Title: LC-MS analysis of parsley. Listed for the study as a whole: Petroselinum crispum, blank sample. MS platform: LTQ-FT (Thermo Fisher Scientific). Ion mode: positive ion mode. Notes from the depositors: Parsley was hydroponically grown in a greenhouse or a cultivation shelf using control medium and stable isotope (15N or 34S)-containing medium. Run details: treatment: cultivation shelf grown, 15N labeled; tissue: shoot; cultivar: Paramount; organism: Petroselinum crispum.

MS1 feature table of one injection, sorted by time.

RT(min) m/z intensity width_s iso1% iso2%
25.11 289.085 2.5e4 13 6 -
25.15 394.171 1.7e4 13 - -
25.20 542.116 8.4e4 19 - -
25.43 405.132 2.3e4 12 10 -
25.43 335.074 1.8e4 23 - -
25.43 296.171 1.4e4 31 9 -
25.48 463.158 6.0e4 12 15 -
25.48 385.139 5.2e4 15 14 8
25.53 324.207 1.7e4 165 - -
25.53 437.106 1.4e4 26 10 5
25.58 423.108 7.1e4 11 13 3
25.58 416.176 5.2e4 28 11 1
25.58 358.207 5.0e4 11 11 -
25.58 351.105 4.1e4 14 8 -
25.67 569.118 2.7e4 11 14 -
25.72 419.131 4.2e4 14 13 2
25.90 485.094 6.5e4 14 11 5
25.95 402.197 1.5e4 11 11 -
26.00 358.171 2.6e4 14 9 -
26.14 314.145 6.9e4 13 7 -
26.14 335.074 3.4e4 13 7 -
26.18 509.189 3.6e4 23 34 -
26.18 240.145 3.1e4 10 - -
26.18 573.149 1.8e4 10 16 -
26.22 394.172 1.8e4 15 10 -
26.27 416.177 1.0e5 13 10 -
26.27 471.685 8.7e4 15 - -
26.27 464.202 7.0e4 15 30 -
26.27 568.264 6.3e4 15 45 -
26.27 382.208 4.4e4 15 9 -
26.27 575.258 3.8e4 15 42 -
26.27 437.107 2.4e4 13 9 -
26.27 674.174 2.4e4 13 20 -
26.27 223.118 2.3e4 13 - -
26.27 560.205 2.2e4 10 34 -
26.27 403.137 2.2e4 15 11 -
26.31 445.229 5.3e4 15 - -
26.31 240.145 3.7e4 13 - -
26.31 261.074 2.4e4 15 7 -
26.31 720.252 1.9e4 15 21 -
26.31 341.150 1.7e4 13 - -
26.35 414.198 4.0e4 23 10 -
26.35 435.127 1.7e4 20 - -
26.39 572.141 2.1e4 15 - -
26.48 239.059 3.8e4 8 - -
26.56 300.166 8.7e4 20 7 -
26.56 282.155 2.6e4 17 10 -
26.56 310.186 1.4e4 20 13 -
26.60 449.216 3.9e4 17 15 -
26.60 485.128 2.6e4 14 12 -
26.60 493.193 1.8e4 15 34 -
26.60 303.085 1.5e4 27 12 -
26.64 514.081 6.1e4 14 51 7
26.64 477.111 3.9e4 14 13 5
26.64 223.118 3.4e4 10 9 -
26.64 737.200 1.7e4 17 24 14
26.68 480.159 6.9e4 14 5 -
26.68 361.635 2.6e4 22 23 -
26.68 569.120 2.2e4 17 17 -
26.68 277.015 1.8e4 17 - -
26.68 585.241 1.8e4 10 72 -
26.68 480.661 1.6e4 17 7 -
26.72 495.112 1.9e4 17 - -
26.76 385.171 1.3e5 14 10 1
26.76 361.133 1.2e5 24 2 3
26.76 575.258 1.0e5 14 44 -
26.76 489.193 7.8e4 19 12 -
26.76 240.145 6.1e4 12 6 -
26.76 261.074 5.5e4 14 6 6
26.76 582.246 5.1e4 14 - -
26.76 325.114 4.3e4 14 10 -
26.76 467.211 3.0e4 14 13 -
26.76 691.298 2.0e4 19 25 -
26.76 711.304 2.0e4 19 28 -
26.76 280.140 1.9e4 14 - -
26.76 245.100 1.5e4 14 - -
26.76 268.176 1.5e4 14 - -
26.76 567.269 1.4e4 14 51 -
26.80 720.252 4.0e4 19 24 7
26.80 585.241 2.4e4 10 54 -
26.80 353.147 2.2e4 24 - -
26.80 494.202 1.7e4 17 42 -
26.84 496.145 1.8e4 22 13 24
26.84 298.186 1.7e4 14 - -
26.84 284.171 1.5e4 12 - -
26.84 291.084 1.5e4 14 - -
26.88 327.150 3.5e4 10 12 5
26.88 435.127 1.9e4 15 13 -
26.88 487.194 1.5e4 12 30 -
26.92 414.197 5.5e4 17 10 -
27.00 569.119 2.6e4 15 - -
27.00 537.182 2.2e4 25 18 -
27.04 300.165 1.2e5 15 8 1
27.04 603.226 3.4e4 13 18 -
27.04 305.121 2.6e4 17 8 -
27.04 402.197 1.8e4 23 - -
27.04 611.119 1.4e4 17 18 -
27.09 449.215 5.1e4 18 13 -
27.13 351.087 6.5e4 16 9 1
27.13 270.155 2.2e4 10 - -
27.21 239.058 5.7e4 13 6 -
27.26 270.155 3.7e4 18 - -
27.26 695.206 3.0e4 16 23 4
27.26 291.084 1.4e4 18 11 -
27.39 623.231 8.3e4 21 20 3
27.39 393.103 4.6e4 18 10 -
27.39 552.101 2.7e4 18 13 4
27.39 502.214 2.5e4 18 13 -
27.39 479.138 1.9e4 21 12 -
27.39 967.224 1.8e4 15 24 15
27.43 312.129 4.6e4 15 7 -
27.43 461.179 2.7e4 15 13 -
27.43 611.120 1.8e4 10 15 -
27.43 473.192 1.6e4 13 8 -
27.47 595.125 1.4e4 18 18 -
27.51 402.234 5.4e4 18 11 -
27.51 402.197 4.0e4 15 9 -
27.51 395.132 3.1e4 15 12 4
27.56 453.137 2.7e4 18 - -
27.60 298.186 4.8e4 33 7 -
27.60 419.205 4.6e4 18 14 -
27.60 270.155 4.5e4 13 7 -
27.60 330.999 2.3e4 18 6 -
27.64 537.183 3.0e4 13 16 -
27.69 295.103 4.7e4 8 - -
27.69 488.163 2.2e4 15 10 -
27.73 527.107 7.2e4 46 10 -
27.73 355.161 2.9e4 10 - -
27.73 615.173 2.8e4 32 14 -
27.77 526.100 1.5e4 34 - -
27.81 736.274 1.0e5 14 59 -
27.81 913.353 8.6e4 12 64 -
27.81 265.092 7.6e4 14 6 -
27.81 487.204 7.3e4 14 11 -
27.81 408.072 4.6e4 27 20 -
27.81 401.222 3.7e4 14 - -
27.81 427.146 2.5e4 10 10 -
27.81 619.247 2.3e4 10 16 -
27.81 1116.384 2.1e4 14 - -
27.81 504.231 2.0e4 10 9 -
27.81 517.215 1.9e4 14 - -
27.81 728.289 1.8e4 14 53 -
27.85 495.112 8.7e4 14 11 -
27.85 666.284 7.7e4 14 15 -
27.85 623.233 6.6e4 12 15 2
27.85 393.104 3.0e4 14 - -
27.85 864.224 1.8e4 12 - -
27.85 865.230 1.6e4 14 26 -
27.89 312.130 1.4e4 14 - -
27.93 402.234 9.0e4 14 11 -
27.93 395.132 4.0e4 12 - -
27.93 453.138 3.7e4 12 10 -
27.93 432.209 2.3e4 14 12 -
27.93 374.203 1.6e4 12 - -
28.13 735.772 1.8e4 14 - -
28.17 731.298 1.1e5 14 18 4
28.17 619.247 8.6e4 9 15 -
28.17 504.231 8.1e4 9 9 -
28.17 382.121 6.6e4 19 3 -
28.17 427.146 6.5e4 12 9 -
28.17 1090.432 6.1e4 9 66 -
28.17 355.161 6.1e4 14 7 -
28.17 377.143 5.8e4 19 8 -
28.17 728.290 5.7e4 14 44 -
28.17 1116.385 5.6e4 14 30 10
28.17 912.852 5.4e4 12 - -
28.17 517.215 2.9e4 9 16 -
28.17 521.223 2.7e4 39 25 -
28.17 905.368 2.5e4 12 55 -
28.17 753.281 2.3e4 17 23 -
28.17 577.273 2.1e4 12 16 -
28.17 1087.432 2.1e4 14 31 34
28.17 751.292 1.8e4 9 - -
28.17 653.282 1.6e4 9 - -
28.17 1089.930 1.5e4 12 - -
28.17 898.375 1.5e4 12 77 -
28.20 520.241 5.2e4 17 25 5
28.20 457.193 4.2e4 12 12 -
28.20 551.212 3.3e4 14 12 -
28.20 733.274 2.8e4 19 21 23
28.24 402.198 3.3e4 15 11 -
28.37 469.184 3.3e4 13 16 -
28.41 431.204 5.3e4 18 16 -
28.41 513.246 4.9e4 13 23 -
28.41 419.168 4.6e4 13 12 -
28.46 511.142 7.1e4 15 13 4
28.46 490.213 5.2e4 13 14 -
28.46 639.262 3.2e4 10 17 8
28.46 473.187 2.4e4 13 11 6
28.46 495.169 1.7e4 13 12 18
28.50 457.192 2.8e4 15 - -
28.50 623.231 2.0e4 13 20 10
28.54 551.247 6.5e4 15 18 -
28.54 483.199 5.8e4 13 22 -
28.58 463.231 4.6e4 15 - -
28.58 402.197 2.6e4 13 - -
28.58 423.127 1.8e4 13 14 -
28.58 277.092 1.8e4 10 - -
28.63 249.061 2.0e4 7 15 -
28.67 383.168 5.6e4 14 9 -
